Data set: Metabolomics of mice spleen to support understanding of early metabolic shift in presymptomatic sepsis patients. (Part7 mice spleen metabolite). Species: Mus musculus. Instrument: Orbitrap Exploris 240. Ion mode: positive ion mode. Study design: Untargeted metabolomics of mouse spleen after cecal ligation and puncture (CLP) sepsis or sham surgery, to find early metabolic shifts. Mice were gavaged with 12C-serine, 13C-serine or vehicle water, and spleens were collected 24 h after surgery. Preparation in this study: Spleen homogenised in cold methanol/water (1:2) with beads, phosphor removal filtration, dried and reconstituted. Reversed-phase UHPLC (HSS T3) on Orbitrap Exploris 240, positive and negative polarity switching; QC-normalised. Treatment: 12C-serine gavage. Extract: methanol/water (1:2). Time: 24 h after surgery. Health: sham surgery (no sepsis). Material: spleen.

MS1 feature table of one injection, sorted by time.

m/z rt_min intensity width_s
670.135 7.06 3.6e5 3
808.960 7.06 3.3e5 3
808.662 7.06 3.1e5 5
720.646 7.06 3.0e5 3
630.929 7.07 2.2e6 3
919.067 7.07 1.9e6 3
631.129 7.07 1.9e6 3
919.267 7.07 1.9e6 3
630.728 7.07 1.5e6 3
631.330 7.07 1.3e6 3
311.142 7.07 1.1e6 3
467.301 7.07 8.1e5 3
631.530 7.07 6.0e5 3
793.904 7.07 5.9e5 3
794.154 7.07 4.5e5 3
902.060 7.07 4.2e5 4
453.344 7.07 4.0e5 3
732.057 7.07 3.8e5 3
325.222 7.07 3.0e5 4
741.697 7.07 3.0e5 3
443.323 7.08 2.4e6 3
766.057 7.08 2.2e6 4
765.890 7.08 2.2e6 3
919.467 7.08 1.6e6 3
918.866 7.08 1.5e6 3
766.391 7.08 1.5e6 4
881.979 7.08 9.9e5 3
706.392 7.08 9.0e5 3
465.305 7.08 8.2e5 2
751.552 7.08 7.7e5 3
765.724 7.08 7.7e5 3
919.668 7.08 7.0e5 3
939.850 7.08 7.0e5 3
901.661 7.08 6.6e5 3
751.385 7.08 6.5e5 3
901.459 7.08 6.2e5 3
918.665 7.08 5.9e5 3
769.607 7.08 5.8e5 5
901.862 7.08 5.8e5 3
706.476 7.08 5.7e5 3
595.983 7.08 5.7e5 3
939.629 7.08 5.2e5 3
684.145 7.08 3.7e5 4
771.150 7.08 3.7e5 3
769.152 7.09 2.2e6 3
845.966 7.09 2.2e6 4
769.243 7.09 2.0e6 3
769.335 7.09 2.0e6 3
846.167 7.09 1.9e6 3
769.061 7.09 1.9e6 6
846.067 7.09 1.8e6 4
845.867 7.09 1.6e6 3
769.426 7.09 1.5e6 3
770.699 7.09 1.3e6 3
845.766 7.09 1.2e6 4
770.608 7.09 1.2e6 3
705.140 7.09 1.1e6 3
769.516 7.09 1.1e6 3
770.517 7.09 1.1e6 3
768.970 7.09 1.0e6 3
484.313 7.09 9.8e5 3
939.739 7.09 9.2e5 3
489.315 7.09 8.9e5 3
578.298 7.09 8.8e5 3
705.058 7.09 8.7e5 3
777.897 7.09 8.5e5 3
705.224 7.09 7.3e5 3
806.419 7.09 6.6e5 3
706.308 7.09 6.5e5 3
847.468 7.09 6.5e5 3
706.225 7.09 6.4e5 3
358.270 7.09 6.3e5 5
846.467 7.09 6.1e5 3
933.274 7.09 6.0e5 3
847.569 7.09 5.9e5 4
847.267 7.09 5.7e5 3
933.474 7.09 5.7e5 3
705.474 7.09 5.6e5 3
847.369 7.09 5.5e5 3
940.184 7.09 5.3e5 4
768.878 7.09 4.8e5 3
506.295 7.09 4.6e5 3
645.336 7.09 4.3e5 3
704.974 7.09 4.2e5 4
933.075 7.09 3.9e5 3
933.676 7.09 3.8e5 3
848.165 7.09 3.8e5 5
772.427 7.09 3.7e5 3
746.248 7.09 3.7e5 3
706.641 7.09 3.2e5 4
846.568 7.09 3.1e5 4
763.390 7.09 3.0e5 3
281.184 7.10 1.4e6 5
777.729 7.10 8.5e5 3
600.280 7.10 8.1e5 3
721.758 7.10 7.6e5 3
88.022 7.10 7.4e5 2
806.168 7.10 7.4e5 3
245.138 7.10 4.6e5 3
805.917 7.10 3.5e5 4
167.107 7.10 3.3e5 33
763.560 7.10 3.1e5 3
241.204 7.12 2.0e6 3
228.232 7.12 8.9e5 3
511.328 7.12 8.1e5 3
344.254 7.13 2.7e6 3
852.443 7.13 1.8e6 3
682.356 7.13 1.2e6 3
682.557 7.13 1.1e6 3
533.341 7.13 9.5e5 3
366.236 7.13 8.8e5 3
682.756 7.13 8.6e5 3
682.155 7.13 6.9e5 3
700.863 7.13 5.1e5 3
682.957 7.13 4.8e5 3
696.233 7.13 4.0e5 3
568.798 7.13 3.6e5 3
568.965 7.13 3.1e5 3
852.693 7.14 3.2e6 3
627.688 7.14 2.8e6 3
159.065 7.14 2.5e6 4
219.138 7.14 9.1e5 3
301.162 7.14 5.1e5 3
335.134 7.14 4.8e5 4
815.421 7.14 4.7e5 3
921.669 7.15 2.9e6 3
922.271 7.15 2.5e6 3
768.059 7.15 1.8e6 3
753.720 7.15 1.7e6 3
904.464 7.15 1.4e6 3
754.222 7.15 1.3e6 3
229.227 7.15 1.1e6 3
552.843 7.15 1.0e6 3
555.354 7.15 8.0e5 3
753.555 7.15 6.6e5 3
229.143 7.15 5.7e5 3
780.442 7.15 5.5e5 3
905.065 7.15 4.9e5 3
366.176 7.15 4.4e5 3
373.090 7.15 4.3e5 3
659.053 7.15 4.2e5 3
929.860 7.15 3.8e5 3
780.190 7.15 3.8e5 3
658.880 7.15 3.5e5 3
241.141 7.15 3.2e5 5
794.695 7.15 3.2e5 4
332.197 7.16 2.1e6 3
753.888 7.16 2.0e6 3
697.898 7.16 1.7e6 3
698.149 7.16 1.5e6 3
922.469 7.16 1.4e6 3
921.468 7.16 1.3e6 3
904.263 7.16 1.3e6 3
904.663 7.16 1.1e6 3
697.649 7.16 1.1e6 3
904.865 7.16 9.8e5 3
780.399 7.16 9.6e5 3
658.767 7.16 8.2e5 3
658.623 7.16 6.4e5 3
936.077 7.16 5.7e5 3
794.949 7.16 4.8e5 3
904.063 7.16 4.8e5 3
321.148 7.16 4.3e5 4
772.055 7.16 4.2e5 3
930.530 7.16 4.2e5 3
926.467 7.16 3.9e5 3
772.224 7.16 3.9e5 3
936.276 7.16 3.7e5 3
169.122 7.16 3.6e5 6
658.914 7.16 3.3e5 3
780.735 7.16 3.2e5 3
811.249 7.17 1.5e6 3
973.497 7.17 1.4e6 3
536.342 7.17 1.3e6 3
973.097 7.17 9.8e5 3
614.838 7.17 9.0e5 3
973.698 7.17 8.3e5 3
577.367 7.17 6.8e5 3
780.233 7.17 6.4e5 3
321.131 7.17 5.5e5 3
830.357 7.17 5.4e5 3
830.557 7.17 4.7e5 3
755.051 7.17 4.5e5 4
223.130 7.17 4.4e5 4
107.085 7.17 4.3e5 6
796.743 7.17 4.2e5 3
780.065 7.17 4.2e5 4
830.257 7.17 3.8e5 3
955.692 7.17 3.5e5 3
935.876 7.17 3.2e5 3
973.297 7.18 1.4e6 3
695.644 7.18 1.2e6 3
695.356 7.18 1.2e6 3
811.082 7.18 1.1e6 3
695.501 7.18 1.0e6 3
695.786 7.18 7.9e5 3
810.918 7.18 5.8e5 5
599.380 7.18 5.5e5 3
973.899 7.18 5.4e5 3
378.239 7.18 5.2e5 3
683.211 7.18 4.6e5 3
632.695 7.18 4.4e5 3
796.575 7.18 4.4e5 3
695.931 7.18 4.4e5 3
955.890 7.18 4.1e5 3
683.067 7.18 3.7e5 3
972.896 7.18 3.7e5 3
956.092 7.18 3.3e5 3
683.354 7.18 3.1e5 5
696.073 7.18 3.0e5 4
805.682 7.19 8.6e5 3
701.403 7.19 5.9e5 3
805.431 7.19 5.3e5 3
621.393 7.19 4.7e5 3
644.748 7.19 4.1e5 3
644.948 7.19 3.6e5 3
782.422 7.20 9.5e5 3
472.302 7.20 6.0e5 3
726.094 7.20 3.0e5 3
251.185 7.21 2.4e6 5
273.167 7.21 4.3e5 5
331.142 7.23 8.5e5 3
809.918 7.23 6.3e5 2
103.039 7.24 1.2e6 3
177.112 7.24 1.2e6 3
327.170 7.24 1.2e6 3
199.094 7.24 9.0e5 3
101.060 7.24 3.4e5 8
637.429 7.24 3.1e5 3
332.197 7.25 2.0e6 3
155.047 7.25 1.5e6 3
127.015 7.25 5.5e5 3
366.181 7.25 4.2e5 3
98.984 7.25 3.2e5 3
635.411 7.26 1.1e6 3
392.255 7.26 3.0e5 2
88.022 7.27 9.1e5 3
179.107 7.27 8.7e5 5
181.071 7.27 6.0e5 3
163.061 7.27 6.0e5 3
189.037 7.27 4.6e5 3
231.207 7.28 2.4e6 3
211.094 7.28 1.4e6 3
225.043 7.28 1.1e6 3
151.112 7.28 8.9e5 3
725.380 7.28 7.6e5 3
834.439 7.28 7.1e5 4
223.130 7.28 6.8e5 3
133.101 7.28 6.6e5 3
189.112 7.28 6.5e5 2
203.128 7.28 6.0e5 3
171.102 7.28 5.9e5 3
202.144 7.28 5.2e5 3
93.070 7.28 5.2e5 3
183.102 7.28 4.7e5 6
123.117 7.28 4.0e5 9
834.190 7.28 3.8e5 3
658.880 7.29 1.1e6 3
842.052 7.29 1.0e6 3
842.252 7.29 1.0e6 3
841.851 7.29 9.8e5 3
842.453 7.29 6.7e5 3
842.651 7.29 3.1e5 4
799.248 7.29 3.0e5 4
367.238 7.30 2.2e6 3
204.105 7.30 1.1e6 3
860.459 7.30 6.0e5 3
289.122 7.30 5.6e5 3
648.782 7.30 5.5e5 3
756.577 7.30 5.3e5 3
195.138 7.30 3.2e5 9
101.096 7.31 1.9e6 3
756.745 7.31 6.0e5 4
452.241 7.31 3.2e5 3
227.125 7.33 1.7e6 4
172.133 7.33 1.7e6 4
155.107 7.33 7.9e5 7
83.085 7.33 5.5e5 3
195.099 7.33 5.5e5 4
109.101 7.33 4.1e5 15
173.117 7.33 3.8e5 6
213.160 7.34 8.3e5 3
720.724 7.34 4.9e5 3
720.893 7.34 4.5e5 3
129.091 7.35 7.6e5 3
764.029 7.35 4.4e5 3
198.149 7.36 1.1e6 3
776.083 7.36 3.7e5 3
780.201 7.37 9.3e5 3
656.039 7.37 8.2e5 3
177.127 7.37 8.1e5 3
780.399 7.37 7.2e5 8
780.600 7.37 5.5e5 4
186.149 7.37 5.2e5 3
775.913 7.37 4.7e5 3
776.252 7.37 3.1e5 6
255.207 7.38 2.6e6 3
89.071 7.38 1.4e6 3
254.173 7.39 3.1e6 3
222.146 7.39 1.4e6 3
183.138 7.39 1.3e6 3
207.159 7.39 1.2e6 3
151.096 7.39 4.5e5 21
85.065 7.39 3.7e5 3
261.127 7.40 2.8e6 3
95.085 7.40 9.5e5 3
225.043 7.40 6.4e5 2
654.757 7.41 2.5e6 3
654.958 7.41 2.2e6 3
818.195 7.41 2.0e6 3
818.446 7.41 2.0e6 3
655.158 7.41 1.7e6 3
545.798 7.41 1.3e6 3
545.966 7.41 1.1e6 3
818.946 7.41 9.8e5 4
862.610 7.41 8.2e5 6
739.632 7.42 3.1e6 3
457.339 7.42 2.9e6 3
828.508 7.42 2.4e6 4
796.718 7.42 2.1e6 3
828.347 7.42 1.9e6 5
714.266 7.42 1.9e6 3
796.603 7.42 1.6e6 3
768.948 7.42 1.5e6 4
828.467 7.42 1.5e6 3
828.106 7.42 1.4e6 3
796.256 7.42 1.3e6 4
862.904 7.42 1.2e6 5
479.321 7.42 1.0e6 5
767.212 7.42 1.0e6 5
941.258 7.42 7.8e5 3
767.877 7.42 7.6e5 5
769.062 7.42 7.4e5 4
739.525 7.42 6.8e5 4
739.560 7.44 3.1e6 3
766.952 7.44 2.9e6 4
796.371 7.44 2.7e6 5
739.597 7.44 2.6e6 3
796.449 7.44 2.6e6 4
767.064 7.44 2.6e6 3
739.669 7.44 2.5e6 3
828.387 7.44 2.5e6 3
828.186 7.44 2.4e6 4
862.778 7.44 2.3e6 3
739.704 7.44 2.3e6 3
828.947 7.44 2.0e6 3
862.735 7.44 2.0e6 3
350.181 7.44 1.9e6 3
766.802 7.44 1.9e6 3
796.334 7.44 1.9e6 4
862.651 7.44 1.9e6 4
900.246 7.44 1.7e6 3
766.841 7.44 1.7e6 3
739.739 7.44 1.6e6 3
355.137 7.44 1.3e6 3
941.120 7.44 1.1e6 3
831.184 7.44 1.0e6 5
798.524 7.44 8.6e5 3
799.565 7.44 7.0e5 7
812.788 7.44 6.7e5 3
798.329 7.44 6.1e5 5
828.427 7.45 3.0e6 5
796.682 7.45 2.7e6 3
862.862 7.45 2.4e6 5
862.696 7.45 2.0e6 3
796.296 7.45 2.0e6 3
798.408 7.45 1.7e6 3
862.820 7.45 1.7e6 5
900.159 7.45 1.6e6 3
900.201 7.45 1.5e6 2
767.246 7.45 1.5e6 3
941.212 7.45 1.2e6 3
828.549 7.45 1.2e6 3
767.285 7.45 9.4e5 3
794.369 7.45 6.7e5 6
839.940 7.45 5.7e5 5
773.840 7.46 2.6e6 3
773.638 7.46 2.1e6 5
774.039 7.46 1.9e6 3
543.630 7.46 1.9e6 3
830.423 7.46 1.7e6 3
820.187 7.46 1.7e6 2
728.605 7.46 1.2e6 3
543.295 7.46 1.0e6 3
773.440 7.46 9.6e5 3
799.448 7.46 6.6e5 3
566.313 7.47 3.0e6 3
644.867 7.47 2.4e6 3
309.227 7.47 1.6e6 5
748.621 7.47 7.5e5 3
963.293 7.49 2.6e6 3
775.434 7.49 1.6e6 3
782.019 7.49 9.3e5 7
963.543 7.50 3.2e6 3
717.365 7.50 3.1e6 3
709.130 7.50 3.0e6 3
709.380 7.50 2.4e6 3
717.114 7.50 2.3e6 2
563.710 7.50 2.1e6 3
945.170 7.50 2.0e6 3
